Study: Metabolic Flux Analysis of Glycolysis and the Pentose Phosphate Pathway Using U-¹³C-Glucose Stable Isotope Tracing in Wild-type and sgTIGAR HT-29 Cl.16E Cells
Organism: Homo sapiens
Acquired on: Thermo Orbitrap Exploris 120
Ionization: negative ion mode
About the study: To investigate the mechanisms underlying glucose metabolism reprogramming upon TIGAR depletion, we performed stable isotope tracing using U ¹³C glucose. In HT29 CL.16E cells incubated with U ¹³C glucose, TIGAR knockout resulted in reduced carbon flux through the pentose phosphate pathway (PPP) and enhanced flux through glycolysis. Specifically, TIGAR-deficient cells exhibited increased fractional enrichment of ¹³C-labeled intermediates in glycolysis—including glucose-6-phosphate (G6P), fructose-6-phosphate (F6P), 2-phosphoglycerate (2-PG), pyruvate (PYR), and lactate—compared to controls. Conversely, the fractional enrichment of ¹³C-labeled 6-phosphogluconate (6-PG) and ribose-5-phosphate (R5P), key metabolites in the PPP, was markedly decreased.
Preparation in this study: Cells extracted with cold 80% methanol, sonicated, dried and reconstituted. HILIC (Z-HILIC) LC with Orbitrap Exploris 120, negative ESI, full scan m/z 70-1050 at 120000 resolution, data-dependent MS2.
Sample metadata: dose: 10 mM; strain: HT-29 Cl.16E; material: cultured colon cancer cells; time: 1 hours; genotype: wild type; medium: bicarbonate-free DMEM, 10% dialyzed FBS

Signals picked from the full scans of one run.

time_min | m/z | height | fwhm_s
4.70 | 273.090 | 2.5e5 | 4
4.70 | 229.081 | 2.0e5 | 3
4.70 | 168.989 | 7.3e5 | 6
4.70 | 84.045 | 6.3e5 | 3
4.70 | 435.570 | 2.6e5 | 3
4.70 | 201.049 | 1.9e5 | 2
4.70 | 525.144 | 1.9e5 | 2
4.70 | 607.147 | 1.8e5 | 2
4.71 | 144.028 | 3.9e5 | 4
4.71 | 284.097 | 3.2e5 | 2
4.71 | 72.009 | 1.9e6 | 2
4.71 | 203.087 | 6.8e5 | 4
4.71 | 232.057 | 2.6e5 | 2
4.71 | 122.072 | 2.1e5 | 5
4.71 | 298.031 | 1.9e5 | 2
4.71 | 446.152 | 1.0e6 | 3
4.71 | 192.023 | 7.5e5 | 2
4.71 | 395.066 | 2.6e5 | 3
4.71 | 237.080 | 2.6e5 | 2
4.71 | 341.109 | 2.4e5 | 3
4.72 | 458.192 | 4.7e5 | 2
4.72 | 268.041 | 3.1e5 | 4
4.72 | 522.090 | 2.7e5 | 2
4.72 | 604.094 | 2.0e5 | 2
4.73 | 168.989 | 7.0e5 | 6
4.73 | 161.994 | 3.5e5 | 4
4.73 | 477.069 | 3.2e5 | 3
4.73 | 641.075 | 1.8e5 | 3
4.73 | 520.188 | 8.7e5 | 2
4.73 | 404.105 | 5.0e5 | 6
4.73 | 559.072 | 2.9e5 | 3
4.74 | 432.048 | 4.4e5 | 4
4.74 | 350.044 | 4.2e5 | 5
4.74 | 514.051 | 3.8e5 | 4
4.74 | 596.054 | 2.4e5 | 5
4.74 | 160.936 | 2.2e5 | 4
4.75 | 702.018 | 1.8e5 | 4
4.75 | 415.146 | 6.9e5 | 3
4.75 | 194.906 | 2.9e5 | 3
4.75 | 172.958 | 2.8e5 | 4
4.75 | 451.122 | 2.6e5 | 3
4.76 | 475.167 | 2.3e5 | 3
4.76 | 478.141 | 1.0e6 | 3
4.76 | 116.929 | 8.1e5 | 3
4.76 | 135.030 | 4.0e5 | 1
4.76 | 130.087 | 3.9e5 | 10
4.77 | 177.040 | 3.9e5 | 1
4.77 | 159.030 | 5.4e5 | 1
4.77 | 71.014 | 1.9e5 | 1
4.78 | 145.062 | 7.7e5 | 2
4.78 | 90.019 | 3.1e5 | 3
4.78 | 286.124 | 1.9e5 | 2
4.78 | 181.060 | 1.2e6 | 1
4.78 | 135.030 | 7.1e5 | 3
4.78 | 113.036 | 5.6e5 | 4
4.78 | 416.144 | 2.2e5 | 6
4.78 | 162.068 | 1.9e5 | 2
4.79 | 195.051 | 1.7e6 | 2
4.79 | 308.099 | 1.5e6 | 3
4.79 | 311.109 | 1.3e6 | 2
4.79 | 131.046 | 1.2e6 | 2
4.79 | 284.099 | 3.9e5 | 3
4.79 | 72.993 | 2.2e5 | 4
4.79 | 377.086 | 2.1e5 | 7
4.79 | 102.056 | 1.2e6 | 6
4.79 | 387.026 | 1.1e6 | 21
4.79 | 118.051 | 1.1e6 | 2
4.79 | 85.029 | 6.5e5 | 3
4.79 | 367.105 | 6.3e5 | 3
4.79 | 99.009 | 6.3e5 | 3
4.79 | 101.024 | 5.5e5 | 2
4.79 | 71.014 | 3.8e5 | 2
4.79 | 170.057 | 3.6e5 | 3
4.79 | 129.019 | 3.2e5 | 3
4.79 | 93.046 | 2.4e5 | 2
4.79 | 366.109 | 2.3e5 | 2
4.79 | 103.004 | 2.0e5 | 2
4.79 | 133.014 | 1.8e5 | 4
4.79 | 242.052 | 1.8e5 | 3
4.79 | 222.062 | 1.8e5 | 2
4.80 | 117.019 | 1.2e6 | 2
4.80 | 359.119 | 1.1e6 | 2
4.80 | 177.041 | 9.8e5 | 2
4.80 | 116.929 | 9.3e5 | 1
4.80 | 105.039 | 6.8e5 | 2
4.80 | 125.024 | 6.7e5 | 2
4.80 | 656.997 | 6.2e5 | 13
4.80 | 574.994 | 5.4e5 | 19
4.80 | 739.000 | 5.3e5 | 4
4.80 | 509.022 | 3.5e5 | 14
4.80 | 97.029 | 3.1e5 | 2
4.80 | 821.003 | 3.0e5 | 4
4.80 | 83.014 | 2.3e5 | 2
4.80 | 408.162 | 2.3e5 | 2
4.80 | 113.024 | 2.3e5 | 2
4.80 | 672.971 | 2.2e5 | 19
4.80 | 147.030 | 2.2e5 | 2
4.80 | 159.030 | 8.5e5 | 2
4.80 | 89.024 | 7.1e5 | 5
4.80 | 201.071 | 6.4e5 | 3
4.80 | 203.087 | 5.3e5 | 3
4.80 | 410.987 | 4.5e5 | 20
4.80 | 492.991 | 3.9e5 | 19
4.80 | 290.088 | 2.7e5 | 2
4.80 | 614.986 | 2.4e5 | 12
4.80 | 590.967 | 2.0e5 | 19
4.81 | 469.029 | 6.8e5 | 20
4.81 | 551.032 | 6.7e5 | 14
4.81 | 633.035 | 4.5e5 | 15
4.81 | 193.035 | 2.2e5 | 3
4.81 | 328.984 | 2.2e5 | 18
4.81 | 696.989 | 1.9e5 | 9
4.81 | 680.958 | 1.9e5 | 3
4.81 | 158.939 | 3.4e5 | 9
4.81 | 427.019 | 2.4e5 | 20
4.81 | 305.023 | 1.5e6 | 21
4.82 | 278.981 | 3.7e5 | 2
4.82 | 345.016 | 3.3e5 | 20
4.82 | 261.029 | 2.6e5 | 3
4.82 | 223.020 | 8.8e5 | 3
4.82 | 283.029 | 1.8e5 | 22
4.83 | 168.989 | 7.3e5 | 7
4.84 | 116.929 | 1.4e6 | 4
4.84 | 194.906 | 9.9e5 | 8
4.84 | 89.024 | 4.6e5 | 5
4.84 | 116.973 | 3.8e5 | 6
4.85 | 131.035 | 1.9e5 | 3
4.85 | 280.104 | 5.3e5 | 3
4.85 | 282.111 | 4.4e5 | 2
4.88 | 223.020 | 7.9e5 | 6
4.90 | 116.929 | 1.1e6 | 4
4.90 | 417.571 | 3.9e5 | 4
4.94 | 143.991 | 6.8e5 | 9
4.94 | 89.024 | 4.2e5 | 2
4.94 | 114.056 | 3.1e5 | 3
4.95 | 116.972 | 3.8e5 | 1
4.96 | 168.989 | 6.5e5 | 5
4.96 | 131.035 | 3.6e5 | 2
4.96 | 74.025 | 3.1e5 | 5
4.96 | 154.062 | 5.8e5 | 2
4.97 | 78.959 | 3.0e5 | 4
4.99 | 168.989 | 6.8e5 | 3
4.99 | 168.025 | 6.5e5 | 2
4.99 | 112.052 | 4.9e5 | 9
4.99 | 89.024 | 4.4e5 | 6
4.99 | 292.080 | 1.7e6 | 3
4.99 | 166.018 | 4.0e5 | 3
4.99 | 374.083 | 2.8e5 | 3
5.00 | 286.060 | 9.7e5 | 2
5.00 | 314.062 | 2.2e5 | 2
5.00 | 131.083 | 1.9e5 | 3
5.02 | 565.947 | 1.9e5 | 19
5.02 | 74.025 | 2.7e5 | 1
5.04 | 102.056 | 3.6e5 | 3
5.04 | 143.991 | 6.9e5 | 4
5.04 | 116.972 | 4.0e5 | 4
5.04 | 119.947 | 1.8e5 | 17
5.05 | 103.004 | 7.3e5 | 2
5.05 | 543.965 | 3.4e5 | 29
5.05 | 114.056 | 2.7e5 | 5
5.06 | 143.991 | 7.3e5 | 2
5.06 | 103.004 | 7.6e5 | 2
5.07 | 168.989 | 6.3e5 | 3
5.07 | 78.959 | 3.7e5 | 5
5.08 | 140.012 | 4.2e5 | 1
5.08 | 130.087 | 3.6e5 | 7
5.09 | 152.996 | 5.4e5 | 1
5.09 | 195.051 | 4.9e5 | 2
5.09 | 74.025 | 3.2e5 | 4
5.10 | 114.056 | 7.2e5 | 3
5.10 | 89.024 | 4.7e5 | 2
5.10 | 442.017 | 3.6e5 | 29
5.10 | 167.997 | 2.6e5 | 1
5.10 | 167.046 | 2.2e5 | 2
5.10 | 521.983 | 1.2e6 | 25
5.10 | 185.057 | 6.2e5 | 2
5.10 | 463.987 | 3.3e5 | 28
5.10 | 158.046 | 3.2e5 | 2
5.10 | 536.064 | 2.0e5 | 2
5.11 | 195.051 | 6.1e5 | 3
5.11 | 460.058 | 6.0e5 | 4
5.11 | 666.143 | 2.8e5 | 2
5.11 | 429.104 | 2.8e5 | 2
5.11 | 133.014 | 2.3e5 | 4
5.11 | 152.996 | 1.6e6 | 2
5.11 | 688.124 | 1.2e6 | 2
5.11 | 78.959 | 1.2e6 | 3
5.11 | 533.089 | 9.4e5 | 2
5.11 | 168.989 | 7.7e5 | 3
5.11 | 770.127 | 5.3e5 | 2
5.11 | 203.087 | 4.9e5 | 3
5.11 | 925.162 | 4.8e5 | 2
5.11 | 852.130 | 3.4e5 | 2
5.11 | 473.068 | 3.1e5 | 2
5.11 | 167.997 | 3.1e5 | 2
5.11 | 134.047 | 3.1e5 | 17
5.11 | 467.060 | 2.2e5 | 2
5.12 | 759.244 | 1.4e6 | 2
5.12 | 615.092 | 6.8e5 | 3
5.12 | 313.974 | 3.7e5 | 2
5.12 | 272.007 | 3.2e5 | 4
5.12 | 556.165 | 3.2e5 | 3
5.12 | 236.031 | 3.0e5 | 3
5.12 | 903.181 | 2.5e5 | 2
5.12 | 555.072 | 2.1e5 | 3
5.12 | 202.079 | 7.5e5 | 3
5.12 | 378.055 | 5.6e5 | 4
5.12 | 697.096 | 4.5e5 | 3
5.12 | 102.056 | 4.0e5 | 7
5.12 | 201.071 | 3.6e5 | 4
5.12 | 215.046 | 3.3e5 | 2
5.12 | 779.099 | 2.7e5 | 3
5.12 | 688.207 | 2.1e5 | 2
5.13 | 568.205 | 9.7e5 | 3
5.13 | 607.184 | 6.6e5 | 2
5.13 | 112.052 | 5.8e5 | 5
5.13 | 128.035 | 3.3e5 | 10
5.13 | 400.037 | 3.0e5 | 4
5.13 | 74.025 | 2.7e5 | 2
5.13 | 435.173 | 2.3e5 | 2
5.13 | 420.987 | 2.0e5 | 4
5.13 | 543.953 | 1.9e5 | 22
5.13 | 140.012 | 1.1e6 | 1
5.13 | 168.989 | 7.2e5 | 3
5.13 | 542.061 | 4.9e5 | 4
5.13 | 271.473 | 4.0e5 | 28
5.13 | 502.990 | 2.3e5 | 2
5.13 | 624.064 | 2.9e5 | 4
5.14 | 416.145 | 6.1e5 | 2
5.14 | 89.024 | 4.7e5 | 2
5.14 | 88.040 | 3.2e5 | 6
5.14 | 116.972 | 2.8e5 | 2
5.16 | 74.025 | 2.3e5 | 2
5.16 | 551.032 | 2.7e5 | 11
5.17 | 116.973 | 3.9e5 | 2
5.18 | 305.023 | 7.9e5 | 11
5.18 | 387.026 | 5.8e5 | 11
5.18 | 223.020 | 5.2e5 | 11
5.18 | 574.994 | 2.8e5 | 10
5.18 | 201.026 | 1.7e6 | 30
5.18 | 492.990 | 2.2e5 | 10
5.18 | 633.035 | 2.0e5 | 10
5.18 | 410.987 | 3.4e5 | 10
5.18 | 345.016 | 2.1e5 | 11
5.19 | 143.991 | 7.5e5 | 9
5.19 | 119.947 | 2.1e5 | 12
5.19 | 74.025 | 2.2e5 | 3
5.20 | 116.972 | 4.1e5 | 1
5.20 | 130.087 | 3.4e5 | 11
5.20 | 116.929 | 8.8e5 | 14
5.20 | 469.029 | 3.6e5 | 11
5.20 | 656.997 | 2.7e5 | 10
5.21 | 112.052 | 4.7e5 | 3
5.22 | 168.989 | 6.2e5 | 1
5.22 | 89.024 | 3.9e5 | 4
5.22 | 216.981 | 3.2e5 | 3
5.22 | 102.056 | 2.6e5 | 2
5.22 | 346.056 | 1.1e6 | 3
5.22 | 78.959 | 7.1e5 | 1
5.23 | 351.073 | 2.2e5 | 3
5.23 | 110.985 | 2.6e5 | 1
5.23 | 203.023 | 2.6e5 | 35
5.24 | 116.973 | 3.6e5 | 4
5.24 | 194.906 | 1.1e6 | 8
5.24 | 296.973 | 2.1e5 | 3
5.25 | 78.959 | 9.9e5 | 1
5.25 | 99.045 | 2.3e5 | 1
5.25 | 74.025 | 2.0e5 | 2
5.25 | 195.906 | 1.9e5 | 10
5.25 | 378.976 | 1.9e5 | 3
5.26 | 201.026 | 1.7e6 | 4
5.26 | 161.046 | 1.1e6 | 2
5.26 | 78.959 | 8.7e5 | 2
5.27 | 99.045 | 3.2e5 | 2
5.27 | 102.056 | 2.5e5 | 3
5.27 | 664.118 | 4.1e5 | 3
5.28 | 201.026 | 1.7e6 | 2
5.28 | 283.029 | 1.9e5 | 12
5.28 | 116.929 | 8.0e5 | 4
5.29 | 74.025 | 2.0e5 | 2
5.29 | 89.024 | 4.1e5 | 5
5.30 | 203.023 | 2.4e5 | 1
5.31 | 128.035 | 3.4e5 | 2
5.31 | 134.047 | 2.9e5 | 11
5.31 | 154.062 | 8.7e5 | 2
5.31 | 321.130 | 2.9e5 | 3
5.32 | 644.039 | 7.0e5 | 2
5.32 | 195.051 | 5.4e5 | 1
5.32 | 239.040 | 4.1e5 | 2
5.32 | 724.076 | 3.9e5 | 2
5.32 | 806.080 | 3.5e5 | 2
5.32 | 148.052 | 2.0e5 | 1
5.32 | 562.036 | 1.3e6 | 2
5.32 | 684.084 | 1.3e6 | 2
5.32 | 744.105 | 7.3e5 | 2
5.32 | 726.043 | 2.6e5 | 2
5.32 | 706.066 | 2.3e5 | 2
5.32 | 148.052 | 1.3e6 | 1
5.32 | 747.080 | 2.0e5 | 2
5.32 | 689.100 | 1.9e5 | 2
5.32 | 720.060 | 1.9e5 | 2
5.33 | 168.028 | 1.4e6 | 1
5.33 | 667.119 | 1.0e6 | 3
5.33 | 134.895 | 6.2e5 | 13
5.33 | 73.567 | 4.2e5 | 3
5.33 | 88.040 | 3.1e5 | 11
5.33 | 332.034 | 2.3e5 | 1
5.33 | 753.053 | 2.1e5 | 1
5.33 | 136.892 | 2.1e5 | 13
5.33 | 149.056 | 6.6e5 | 1
5.33 | 250.031 | 5.8e5 | 3
5.33 | 112.052 | 5.4e5 | 12
5.33 | 233.030 | 4.3e5 | 1
5.33 | 193.026 | 3.9e5 | 1
5.33 | 268.997 | 2.4e5 | 1
5.33 | 550.087 | 2.1e5 | 2
5.34 | 318.077 | 1.0e6 | 2
5.34 | 133.014 | 8.8e5 | 2
5.34 | 134.047 | 5.0e5 | 9
5.34 | 1044.136 | 1.8e5 | 2
5.34 | 831.137 | 1.8e6 | 2
5.34 | 853.119 | 1.3e6 | 2
5.34 | 809.155 | 6.4e5 | 2
5.34 | 1022.154 | 3.9e5 | 2
5.34 | 165.040 | 3.0e5 | 4
5.34 | 114.019 | 2.6e5 | 1
5.34 | 74.025 | 2.4e5 | 3
5.34 | 721.104 | 2.2e5 | 2
5.35 | 245.971 | 1.1e6 | 2
5.35 | 197.040 | 1.1e6 | 2
5.35 | 195.033 | 1.0e6 | 3
5.35 | 195.051 | 9.3e5 | 3
5.35 | 165.960 | 8.1e5 | 2
5.35 | 308.099 | 6.6e5 | 2
5.35 | 530.087 | 6.4e5 | 2
5.35 | 314.119 | 5.7e5 | 2
5.35 | 231.099 | 5.5e5 | 2
5.35 | 115.022 | 5.3e5 | 4
5.35 | 421.158 | 3.8e5 | 2
5.35 | 552.069 | 3.6e5 | 2
5.35 | 101.024 | 3.2e5 | 4
5.35 | 306.077 | 2.9e5 | 2
5.35 | 836.154 | 2.6e5 | 2
5.35 | 139.981 | 2.4e5 | 2
5.35 | 544.054 | 2.1e5 | 2
5.35 | 265.148 | 2.0e5 | 3
5.35 | 741.079 | 2.0e5 | 2
5.35 | 145.051 | 1.9e5 | 2
5.35 | 98.939 | 1.9e5 | 2
5.35 | 104.063 | 1.7e6 | 2
5.35 | 339.070 | 1.6e6 | 2
5.35 | 115.004 | 1.4e6 | 1
5.35 | 528.080 | 1.1e6 | 2
5.35 | 550.062 | 6.4e5 | 2
5.35 | 116.026 | 5.6e5 | 4
5.35 | 194.030 | 5.2e5 | 4
5.35 | 353.037 | 5.1e5 | 2
5.35 | 375.019 | 4.7e5 | 2
5.35 | 184.971 | 3.8e5 | 2
5.35 | 283.264 | 2.5e5 | 66
5.35 | 228.036 | 2.4e5 | 3
5.35 | 156.997 | 2.3e5 | 2
5.35 | 84.045 | 1.9e5 | 2
5.35 | 382.121 | 1.8e5 | 1
5.35 | 363.058 | 1.8e5 | 2
5.36 | 201.071 | 1.1e6 | 4
5.36 | 361.052 | 9.4e5 | 2
5.36 | 151.063 | 9.2e5 | 2
5.36 | 85.029 | 4.4e5 | 4
5.36 | 331.055 | 3.7e5 | 2
5.36 | 100.040 | 3.5e5 | 3
5.36 | 116.072 | 3.3e5 | 79
5.36 | 719.097 | 3.1e5 | 1
5.36 | 377.025 | 2.3e5 | 1
5.36 | 133.052 | 2.2e5 | 2
5.36 | 98.025 | 2.0e5 | 3
5.36 | 196.036 | 1.5e6 | 4
5.36 | 90.047 | 1.3e6 | 1
5.36 | 442.071 | 7.1e5 | 3
5.36 | 464.055 | 6.1e5 | 2
5.36 | 129.019 | 5.8e5 | 4
5.36 | 330.077 | 4.4e5 | 2
5.36 | 227.961 | 3.8e5 | 3
5.36 | 193.035 | 3.8e5 | 3
5.36 | 277.998 | 3.6e5 | 2
5.36 | 158.939 | 2.9e5 | 5
5.36 | 174.988 | 2.5e5 | 4
5.36 | 633.090 | 2.4e5 | 1
5.36 | 171.041 | 2.3e5 | 4
5.36 | 129.032 | 2.0e5 | 2
5.36 | 287.987 | 1.9e5 | 2
5.36 | 532.093 | 1.9e5 | 2
5.36 | 194.997 | 1.9e5 | 4
5.36 | 133.014 | 1.3e6 | 4
5.36 | 239.077 | 1.1e6 | 2
5.36 | 117.010 | 9.7e5 | 1
5.36 | 514.064 | 6.4e5 | 2
5.36 | 204.051 | 5.4e5 | 3
5.36 | 536.046 | 4.4e5 | 1
5.36 | 113.016 | 4.1e5 | 4
